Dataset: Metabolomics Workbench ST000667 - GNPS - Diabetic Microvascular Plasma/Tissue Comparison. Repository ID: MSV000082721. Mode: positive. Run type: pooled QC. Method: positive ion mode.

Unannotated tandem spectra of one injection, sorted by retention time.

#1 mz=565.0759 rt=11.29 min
mz,intensity
195.0339,223
268.9506,44
310.9907,69
329.0055,116
353.0451,39
371.0554,999
382.8290,30
426.8687,40

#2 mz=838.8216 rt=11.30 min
mz,intensity
537.5228,178
551.4933,116
565.5506,999
579.5296,85
593.5858,110
653.5320,49
756.5477,45
761.4809,38
761.5135,158
773.5307,158
779.5510,59
791.5432,43
821.8026,54

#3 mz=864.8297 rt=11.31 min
mz,intensity
549.4835,125
563.5359,273
565.5498,999
577.5120,179
579.5379,31
591.5646,972
593.5780,120
593.5978,36
605.5347,75
619.5886,41
782.5691,90
806.5565,35
806.5690,34
847.8077,171
864.8187,945

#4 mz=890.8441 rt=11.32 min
mz,intensity
575.4996,161
589.5484,171
591.5635,762
593.5825,999
603.5302,126
617.5810,514
619.5931,179
803.5330,39
873.8176,192

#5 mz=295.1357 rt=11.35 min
mz,intensity
116.9686,579
134.9792,59
152.9885,30
195.0361,880
237.0827,999
295.1355,44

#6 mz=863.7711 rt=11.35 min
mz,intensity
59.0630,62
195.0298,16
550.4853,13
563.4934,101
564.4938,13
564.5231,155
576.4890,27
578.5198,41
589.5214,14
590.5233,144
603.5521,70
604.5233,28
863.7774,999

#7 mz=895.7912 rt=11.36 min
mz,intensity
608.5621,8
688.6151,18
710.6001,22
710.6114,9
829.6802,10
830.6479,72
836.6135,19
848.6844,15
860.7034,15
878.7082,25
895.7922,999

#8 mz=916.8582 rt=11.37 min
mz,intensity
59.0642,107
575.4865,46
593.5803,39
601.5104,111
601.5435,34
603.5162,30
603.5347,54
607.5674,40
617.5789,548
619.5989,999
643.5951,97
645.6062,78
829.5618,71
858.6992,88
899.8032,37
899.8353,225
899.8776,49
908.7707,50
913.8162,33

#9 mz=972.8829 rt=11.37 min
mz,intensity
259.2379,22
573.4836,30
575.5084,10
587.5031,24
601.5141,187
603.5306,40
649.4922,14
651.5332,14
661.5953,11
671.5737,15
673.6127,221
675.6122,163
677.6219,15
699.6251,22
701.6376,84
865.5317,17
912.5399,9
912.5858,13
914.5831,17
955.8504,31
955.9152,9
972.8770,999

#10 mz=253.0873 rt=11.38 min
mz,intensity
59.0634,424
88.9374,31
116.9682,794
134.9791,68
152.9901,30
195.0358,999
253.0892,151

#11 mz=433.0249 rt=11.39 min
mz,intensity
104.9938,264
186.9985,526
217.0140,70
221.0084,71
238.9990,999
239.0863,147
263.0527,173
268.9948,292
269.0022,78
433.0258,717

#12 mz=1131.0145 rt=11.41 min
mz,intensity
549.4807,23
551.5009,53
575.4968,146
577.5148,249
579.5355,21
601.5156,141
603.5335,82
605.5465,17
829.7123,12
829.7521,16
831.7396,112
833.7609,15
857.7510,308
859.7383,10
966.8326,14
966.8566,26
1114.0095,19
1131.0159,999

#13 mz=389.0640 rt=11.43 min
mz,intensity
116.9682,312
134.9786,43
195.0351,999
371.0515,189
389.0624,76

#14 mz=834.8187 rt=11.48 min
mz,intensity
533.5215,25
535.5399,533
561.5541,623
563.5692,204
575.5820,22
589.5927,36
747.4838,88
817.7813,23
817.8179,32
834.8181,999

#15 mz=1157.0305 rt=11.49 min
mz,intensity
573.4779,18
573.4998,17
575.5004,74
577.5079,82
599.5020,50
601.5147,167
603.5292,181
605.5482,50
629.5425,15
715.6570,13
855.7346,72
857.7498,156
859.7504,12
859.7727,18
865.7348,11
883.7645,257
992.8553,15
992.8834,19
1078.7288,14
1121.8893,16
1140.0089,28
1157.0314,999

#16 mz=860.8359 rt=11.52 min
mz,intensity
265.2570,17
517.4865,20
519.5120,18
533.5316,20
535.5318,18
559.5398,73
561.5134,26
561.5542,416
563.5079,26
563.5685,365
575.4873,24
587.4931,25
587.5707,271
589.5107,22
589.5468,16
589.5807,277
603.6045,19
675.6228,226
675.6600,30
843.7971,23
843.8166,19
860.8298,999

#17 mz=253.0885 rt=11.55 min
mz,intensity
59.0635,382
116.9684,709
134.9786,58
195.0358,999
253.0881,120

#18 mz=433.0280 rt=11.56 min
mz,intensity
104.9936,74
186.9933,128
187.0043,58
195.0354,86
217.0180,198
238.9982,999
268.9967,255
303.0061,48
314.9815,109
345.0557,117

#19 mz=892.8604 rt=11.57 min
mz,intensity
323.0952,31
577.5161,166
591.5696,203
593.3812,48
593.5802,891
605.5357,70
619.5969,999
621.6096,99
647.6284,82
810.5807,36
827.6559,126
845.6710,57
856.5057,33
857.7051,158
875.7177,52
875.8297,79
875.8679,49

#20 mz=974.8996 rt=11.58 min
mz,intensity
263.2353,8
439.4280,5
575.4995,126
589.4901,6
589.5143,12
603.5259,100
617.5411,5
673.6061,48
675.6207,170
677.6359,132
687.6252,11
689.6241,7
701.6361,91
703.6525,59
957.8784,11
971.7837,8
974.8976,999

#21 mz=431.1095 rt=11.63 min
mz,intensity
116.9683,195
134.9791,32
195.0357,740
237.0820,999
431.1080,98

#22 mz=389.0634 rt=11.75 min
mz,intensity
116.9683,313
134.9783,44
195.0354,999
371.0525,194
389.0628,72

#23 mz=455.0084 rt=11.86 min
mz,intensity
62.9874,30
128.9539,101
217.0125,160
239.0007,842
239.0247,39
260.0688,77
261.1116,41
376.8798,74
394.8210,101
394.9276,203
394.9697,127
455.0057,999

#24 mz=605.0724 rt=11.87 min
mz,intensity
217.0173,999
411.0451,741
605.0721,118

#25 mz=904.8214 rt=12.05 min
mz,intensity
577.5070,17
602.5179,15
603.5282,202
604.5312,148
605.5423,453
607.5597,37
627.5283,34
631.5608,25
817.5642,22
904.8179,999

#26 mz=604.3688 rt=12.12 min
mz,intensity
87.0458,105
121.0680,79
163.0788,75
177.1256,563
207.1019,663
217.0163,101
239.0034,120
259.0657,80
263.1631,999
410.2542,126
411.0388,76
439.8896,65
441.9840,85
475.2293,536
483.9273,96
500.0331,167
517.9600,99
518.1432,85
531.2894,294
543.9752,181
545.9709,73
559.9996,125

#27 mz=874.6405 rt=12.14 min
mz,intensity
575.4972,240
577.5129,147
601.5126,181
603.5278,59
689.6365,999
874.6434,573

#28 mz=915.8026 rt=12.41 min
mz,intensity
59.0634,70
195.0343,8
253.0848,15
253.0962,6
721.4893,117
721.5397,15
833.6493,15
855.4934,20
915.8015,999

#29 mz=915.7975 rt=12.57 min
mz,intensity
59.0645,54
253.0870,22
721.4969,190
828.5516,11
915.8016,999

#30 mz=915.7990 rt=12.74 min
mz,intensity
59.0639,75
195.0338,10
253.0864,19
721.4858,119
721.5591,11
795.4975,6
828.5466,9
853.5876,19
855.5090,9
915.8013,999

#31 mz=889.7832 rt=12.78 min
mz,intensity
59.0641,62
589.5307,11
590.5197,14
704.6578,103
802.5430,71
829.4330,13
829.4675,21
829.5163,17
889.7865,999

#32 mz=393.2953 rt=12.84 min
mz,intensity
59.0638,26
64.9795,74
128.9546,23
149.0238,74
150.0263,42
151.0278,24
195.0357,78
206.9762,42
217.0168,106
222.9769,22
224.9708,25
228.9826,281
267.0107,30
272.9413,33
306.9244,31
311.1225,22
315.0101,100
332.9573,132
333.0201,159
349.0226,21
376.2549,40
393.2942,999

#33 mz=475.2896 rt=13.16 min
mz,intensity
195.0370,396
217.0148,383
228.9827,930
237.0810,218
238.0852,365
238.9974,758
239.0831,238
259.0649,323
262.9951,345
305.0437,310
344.9983,329
355.0001,267
363.1679,372
387.0444,314
392.9894,855
393.0405,562
393.2945,961
414.9619,999
415.0201,217
415.1357,289
419.2317,266
475.2847,992

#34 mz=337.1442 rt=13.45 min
mz,intensity
59.0636,303
104.9932,56
128.9534,135
143.1177,155
186.9949,103
195.0367,33
201.0457,164
216.9486,104
217.0175,63
250.9484,41
254.9817,160
268.9988,72
276.9427,52
277.0036,33
277.0276,45
279.0923,999
337.1422,325

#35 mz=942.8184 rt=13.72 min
mz,intensity
59.0640,44
748.4874,47
882.4249,20
882.5500,72
882.5793,77
942.8223,999

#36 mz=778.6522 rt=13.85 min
mz,intensity
209.0101,43
221.0463,135
237.0425,90
253.0384,31
461.2849,35
473.3264,158
489.3189,34
491.3364,185
725.6064,74
731.5779,66
743.6137,999
761.6232,290
778.6508,756

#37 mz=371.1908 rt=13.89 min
mz,intensity
59.0633,236
116.9684,446
134.9778,41
184.8555,48
195.0350,999
268.9478,124
288.9431,31
288.9915,30
310.9960,206
329.0045,301
353.0424,68

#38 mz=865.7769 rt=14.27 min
mz,intensity
59.0636,66
783.5405,37
787.5544,48
787.5831,128
805.5887,990
807.5751,59
865.7824,999

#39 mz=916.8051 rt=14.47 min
mz,intensity
59.0631,38
195.0353,11
253.0901,24
463.2104,37
722.4872,90
722.5203,10
821.4656,44
829.5558,275
834.6783,50
839.4784,83
851.5040,64
853.5602,22
856.4919,50
856.5212,45
916.8038,999

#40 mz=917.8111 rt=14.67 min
mz,intensity
59.0635,53
723.4695,30
822.4508,16
830.5723,80
835.6542,21
840.4599,27
852.5329,16
917.8147,999

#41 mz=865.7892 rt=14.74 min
mz,intensity
59.0627,66
783.5609,69
787.5803,113
805.5886,571
807.5613,33
865.7838,999

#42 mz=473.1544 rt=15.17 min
mz,intensity
116.9685,183
134.9780,44
195.0353,830
237.0819,999
279.0921,125
304.9476,38
346.9918,46
386.9466,37
412.9596,34
428.9965,38
473.1562,209

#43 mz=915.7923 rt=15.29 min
mz,intensity
59.0632,69
195.0368,31
253.0905,57
721.5036,222
915.8002,999

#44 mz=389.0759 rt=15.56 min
mz,intensity
116.9685,319
134.9787,47
195.0358,999
371.0531,193

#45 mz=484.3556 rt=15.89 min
mz,intensity
175.0153,165
231.0771,170
355.2031,361
411.2630,999
423.9488,36
467.3255,59
484.3502,111

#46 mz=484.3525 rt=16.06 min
mz,intensity
175.0150,166
231.0782,191
355.2001,324
411.2640,999
467.3255,53
484.3458,133

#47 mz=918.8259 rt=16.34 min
mz,intensity
59.0626,58
831.5792,999
853.5280,30
918.8142,948

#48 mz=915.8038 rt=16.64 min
mz,intensity
59.0639,58
195.0370,16
253.0878,65
721.5044,175
721.5439,24
855.5082,47
855.5494,10
855.5681,16
915.7996,999

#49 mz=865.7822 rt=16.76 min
mz,intensity
59.0637,91
680.5736,18
783.5739,44
787.5798,145
805.5866,540
865.7880,999

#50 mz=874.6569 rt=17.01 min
mz,intensity
575.4992,62
577.5137,55
601.5137,60
689.6360,999

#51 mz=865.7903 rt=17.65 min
mz,intensity
59.0631,94
680.5666,33
787.5749,92
805.5872,550
865.7865,999

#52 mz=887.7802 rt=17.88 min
mz,intensity
59.0631,51
702.6459,105
827.4469,43
827.4988,57
840.2679,43
887.7752,999

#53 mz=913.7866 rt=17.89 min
mz,intensity
59.0646,87
665.7903,51
728.5664,160
826.5707,213
851.5156,120
913.7853,999

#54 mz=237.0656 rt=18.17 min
mz,intensity
88.9381,61
98.9765,202
114.9535,43
116.9685,999
134.9786,88
152.9894,32
158.9963,105
159.0326,53
195.0356,828

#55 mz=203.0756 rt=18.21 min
mz,intensity
82.9995,576
101.0095,999
102.0122,32
102.9541,38
111.0059,86
119.0212,184
143.0189,141
143.0540,355
161.0319,79
161.0641,266
161.9691,78
168.1100,30
173.1090,50
